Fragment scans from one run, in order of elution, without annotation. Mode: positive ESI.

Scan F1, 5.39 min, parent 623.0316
393.9616 12
413.9701 9
415.9668 10
455.9808 13
475.9893 16
477.9847 25
540.0037 74
541.0073 9
558.0142 25
623.0312 100

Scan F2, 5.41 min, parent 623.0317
393.9640 14
413.9694 9
415.9653 11
455.9813 13
475.9919 14
477.9844 28
540.0043 76
541.0057 9
558.0159 21
623.0319 100

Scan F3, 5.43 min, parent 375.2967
157.0786 36
195.0974 29
209.1147 46
223.1299 33
235.1306 63
236.1366 25
249.1481 91
250.1549 77
251.1641 48
375.2961 100

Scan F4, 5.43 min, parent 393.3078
157.0785 59
195.0979 35
209.1135 44
211.1297 23
223.1305 30
235.1326 54
249.1482 100
250.1553 74
251.1640 59
375.2968 87

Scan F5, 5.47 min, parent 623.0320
393.9640 16
413.9703 9
415.9664 9
455.9819 13
475.9877 16
477.9860 27
540.0036 78
541.0068 8
558.0187 22
623.0320 100

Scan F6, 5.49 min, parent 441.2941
147.0932 21
203.0877 21
217.1026 24
225.1471 25
243.1562 18
255.1616 17
271.1540 39
317.1628 100
318.1682 29
425.3013 18

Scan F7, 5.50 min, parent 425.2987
133.0761 55
145.0773 100
147.0935 60
157.0785 58
159.0939 78
197.1134 80
223.1309 63
381.3051 57
391.2923 65
409.3025 89

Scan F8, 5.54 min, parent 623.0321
331.9436 9
393.9623 17
415.9660 13
455.9826 17
475.9869 19
477.9846 33
540.0041 75
541.0041 11
558.0164 25
623.0309 100

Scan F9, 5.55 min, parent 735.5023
184.0541 2
263.2198 2
335.2101 6
367.2387 9
391.2381 3
423.2637 5
599.5035 23
732.4772 3
733.4872 7
735.5037 100

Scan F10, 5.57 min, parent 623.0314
331.9433 12
393.9625 19
413.9698 11
415.9643 16
455.9804 17
475.9882 17
477.9849 33
540.0024 84
558.0146 24
623.0311 100

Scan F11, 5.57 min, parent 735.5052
335.2083 5
336.2134 3
367.2367 5
391.2310 3
423.2691 6
507.3652 3
599.5014 19
732.4819 2
733.4815 8
735.5037 100

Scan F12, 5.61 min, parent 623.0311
393.9624 14
413.9726 8
415.9664 8
455.9830 12
475.9875 16
477.9858 26
540.0035 74
541.0070 8
558.0172 23
623.0310 100

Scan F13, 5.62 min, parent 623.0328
331.9433 10
393.9621 14
413.9718 9
415.9660 10
455.9835 13
475.9895 13
477.9835 22
540.0038 78
558.0148 25
623.0312 100

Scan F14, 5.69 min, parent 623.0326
393.9630 15
413.9711 9
415.9663 10
455.9823 13
475.9888 19
477.9849 28
540.0043 77
541.0074 9
558.0137 25
623.0314 100

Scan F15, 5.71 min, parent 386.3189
69.0378 28
83.0549 42
97.0724 69
102.0273 36
104.0431 100
109.0738 14
111.0898 37
121.0760 11
265.2376 19
368.3113 15

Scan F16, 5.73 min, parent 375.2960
157.0785 27
209.1146 36
211.1296 18
223.1317 34
234.1219 16
235.1310 48
249.1478 81
250.1564 67
251.1636 49
375.2971 100

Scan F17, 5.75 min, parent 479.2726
325.2035 25
326.2050 6
353.2001 10
355.2129 8
371.2115 59
372.2120 9
463.2765 8
477.2599 9
477.3285 19
479.2730 100

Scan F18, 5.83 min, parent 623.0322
393.9633 15
413.9676 8
415.9654 9
455.9811 15
475.9901 20
477.9837 26
540.0037 73
541.0061 8
558.0143 21
623.0313 100

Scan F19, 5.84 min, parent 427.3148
105.0420 18
107.0583 18
145.0795 21
173.0751 61
175.0910 16
191.0876 57
209.1159 17
213.1096 15
267.1601 100
268.1627 20

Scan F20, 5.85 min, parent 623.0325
331.9430 9
393.9617 15
415.9668 12
455.9841 12
475.9887 13
477.9850 27
540.0040 77
541.0078 8
558.0154 23
623.0319 100

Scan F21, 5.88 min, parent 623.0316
393.9619 17
413.9704 12
415.9644 11
455.9823 15
475.9896 17
477.9861 33
540.0037 82
541.0076 9
558.0156 27
623.0316 100

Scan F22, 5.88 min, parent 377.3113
107.0577 7
149.1094 10
157.0787 100
158.0823 14
159.0947 58
171.0959 10
197.1130 7
251.1636 6
253.1796 6
377.3116 69

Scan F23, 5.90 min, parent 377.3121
157.0784 100
158.0823 14
159.0942 58
171.0960 14
197.1128 11
209.1135 9
249.1499 12
251.1633 10
375.2971 13
377.3118 56

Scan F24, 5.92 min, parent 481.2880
355.2145 43
356.2195 10
357.2224 1
373.2248 2
481.2875 100

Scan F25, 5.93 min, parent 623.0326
331.9437 10
393.9618 17
413.9695 11
455.9844 14
475.9905 19
477.9856 34
540.0043 78
541.0084 9
558.0143 28
623.0317 100

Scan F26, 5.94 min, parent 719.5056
367.2362 14
423.2640 8
481.2869 19
575.5023 9
599.5017 13
621.4827 20
622.4881 6
623.5005 6
717.4909 17
719.5101 100

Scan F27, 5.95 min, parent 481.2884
355.2149 50
356.2187 12
357.2231 1
373.2262 2
481.2880 100

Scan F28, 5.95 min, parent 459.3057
121.0747 23
145.0784 17
147.0941 19
149.1088 100
163.1278 17
191.0868 49
219.1936 25
245.1381 31
315.2199 96
316.2234 27

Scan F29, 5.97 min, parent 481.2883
355.2144 46
356.2192 10
357.2182 1
373.2251 3
479.3083 1
481.2883 100

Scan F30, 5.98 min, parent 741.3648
184.0531 9
309.0627 9
545.2133 16
546.2163 8
599.5035 93
600.5081 35
601.5110 10
643.2881 79
644.2942 29
741.3638 100

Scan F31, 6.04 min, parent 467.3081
429.2703 45
430.2739 14
447.2822 100
448.2849 31
449.2888 9
465.2923 8
467.3073 35

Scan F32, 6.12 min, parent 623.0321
331.9444 8
393.9620 14
413.9698 11
455.9817 11
475.9897 15
477.9843 34
540.0039 72
541.0037 10
558.0162 24
623.0316 100

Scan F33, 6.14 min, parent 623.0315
393.9626 15
413.9704 9
415.9659 11
455.9845 14
475.9890 15
477.9846 33
540.0039 84
541.0050 9
558.0140 26
623.0312 100

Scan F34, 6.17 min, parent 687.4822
335.2097 17
336.2110 3
371.2083 1
375.2406 2
391.2379 9
392.2415 3
575.5007 2
685.4099 7
685.4628 14
687.4828 100

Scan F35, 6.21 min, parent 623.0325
393.9642 15
413.9705 9
415.9655 10
455.9815 12
475.9876 18
477.9845 28
540.0031 75
541.0060 8
558.0155 23
623.0317 100

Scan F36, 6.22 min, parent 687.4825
317.1992 5
335.2079 13
336.2133 2
373.2302 3
391.2375 8
392.2401 3
547.3546 2
575.4990 2
685.4666 49
687.4811 100

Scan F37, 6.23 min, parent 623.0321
331.9415 9
393.9622 14
413.9694 11
455.9822 16
475.9912 15
477.9853 27
540.0033 79
541.0040 9
558.0151 24
623.0312 100

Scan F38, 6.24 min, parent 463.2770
131.0220 1
355.2152 32
356.2195 8
357.2228 1
373.2252 1
447.2781 1
463.2771 100

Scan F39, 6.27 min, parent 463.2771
131.0215 1
355.2148 38
356.2179 10
373.2256 2
463.2770 100

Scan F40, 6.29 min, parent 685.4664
317.1951 5
333.1929 4
335.2112 5
336.2102 2
373.2245 3
375.2446 2
389.2234 3
391.2378 6
683.4454 2
685.4658 100

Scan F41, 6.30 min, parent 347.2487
93.0397 26
105.0418 18
107.0574 49
121.0751 25
135.0927 15
145.0789 19
147.0927 23
149.1092 100
150.1126 18
199.1281 15

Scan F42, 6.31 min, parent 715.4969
95.0565 7
120.9395 8
263.2230 19
337.2622 8
575.5032 21
576.5080 8
599.5020 100
600.5054 26
621.4850 64
622.4877 12

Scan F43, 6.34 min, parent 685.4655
184.0547 4
229.1289 4
317.1963 10
373.2258 5
389.2192 5
409.2451 4
589.4883 5
622.0271 4
683.4501 28
685.4669 100

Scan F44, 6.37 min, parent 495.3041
95.0583 3
317.1987 2
355.2160 28
356.2185 7
357.2224 2
373.2255 2
492.3030 3
493.2405 2
493.3203 6
495.3052 100

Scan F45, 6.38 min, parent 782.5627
184.0533 100
185.0563 6
201.0188 4
203.0329 3
207.9798 7
320.2432 3
359.2492 4
599.5026 11
600.5048 4
639.4984 6

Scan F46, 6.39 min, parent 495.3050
95.0560 5
140.0426 6
337.2692 4
355.2161 32
356.2206 12
379.1685 5
492.3044 5
493.2320 6
493.3417 12
495.3050 100

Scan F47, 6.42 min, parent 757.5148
184.0533 59
263.2225 23
264.2253 7
337.2638 15
575.5034 91
576.5059 30
597.4925 6
599.5027 100
600.5071 47
601.5138 14

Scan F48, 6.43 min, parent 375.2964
157.0789 28
195.0972 27
209.1140 28
211.1327 18
223.1308 31
235.1311 43
249.1487 73
250.1553 71
251.1626 36
375.2959 100

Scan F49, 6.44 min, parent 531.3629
109.0738 1
195.0797 15
196.0819 2
251.1093 4
337.2657 7
338.2705 3
359.2488 2
529.3424 1
529.3753 2
531.3623 100

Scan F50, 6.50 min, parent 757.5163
95.0563 9
184.0532 57
245.2138 8
263.2234 18
337.2624 13
575.5031 84
576.5053 25
599.5021 100
600.5074 53
601.5133 12

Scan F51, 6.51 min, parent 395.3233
157.0775 30
197.1134 27
199.1281 22
209.1128 20
211.1288 28
223.1304 26
249.1484 48
250.1550 41
251.1635 32
375.2966 100

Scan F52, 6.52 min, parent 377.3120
142.0548 9
149.1088 15
157.0784 100
158.0821 12
159.0945 56
171.0954 9
197.1136 13
249.1475 17
375.2952 28
377.3101 61

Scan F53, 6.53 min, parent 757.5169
95.0555 6
123.0910 7
184.0533 54
263.2226 15
337.2629 11
575.5022 72
576.5040 26
599.5037 100
600.5052 49
601.5113 13

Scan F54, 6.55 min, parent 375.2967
142.0530 13
149.1086 17
157.0779 100
159.0951 55
183.0974 10
209.1152 17
235.1307 14
249.1502 34
250.1547 42
375.2965 95

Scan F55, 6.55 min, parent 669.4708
95.0552 4
317.2001 12
318.2028 4
373.2245 6
573.4838 4
575.5032 13
576.5137 3
622.0314 6
666.5118 9
669.4722 100

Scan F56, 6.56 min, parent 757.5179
95.0566 9
123.0905 5
184.0531 51
263.2229 17
337.2623 12
575.5028 58
576.5096 14
599.5020 100
600.5024 44
601.5138 11

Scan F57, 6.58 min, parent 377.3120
95.0560 8
107.0582 12
149.1097 15
157.0789 100
158.0824 22
159.0948 51
199.1289 8
253.1754 8
375.2926 8
377.3112 54

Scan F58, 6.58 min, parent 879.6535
184.0541 32
286.9763 9
451.3126 100
452.3186 23
453.3212 7
469.3285 8
575.4989 9
741.4471 6
763.4319 8
877.7398 6

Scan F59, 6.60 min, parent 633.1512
223.0466 2
285.9984 2
299.0456 3
337.2644 3
355.0607 3
356.0602 4
357.0581 4
358.0606 2
631.4565 5
633.1502 100

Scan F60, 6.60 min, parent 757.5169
95.0569 6
184.0524 43
185.0574 5
263.2215 14
337.2652 8
575.5016 60
576.5039 17
599.5035 100
600.5064 33
601.5110 9

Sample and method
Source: Clitopilus hobsonii
Instrument: impact HD
Run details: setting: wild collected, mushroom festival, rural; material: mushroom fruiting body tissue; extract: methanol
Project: Mount Pisgah Mushrooms 2019 Samples
Tags: Mushrooms, Mount Pisgah
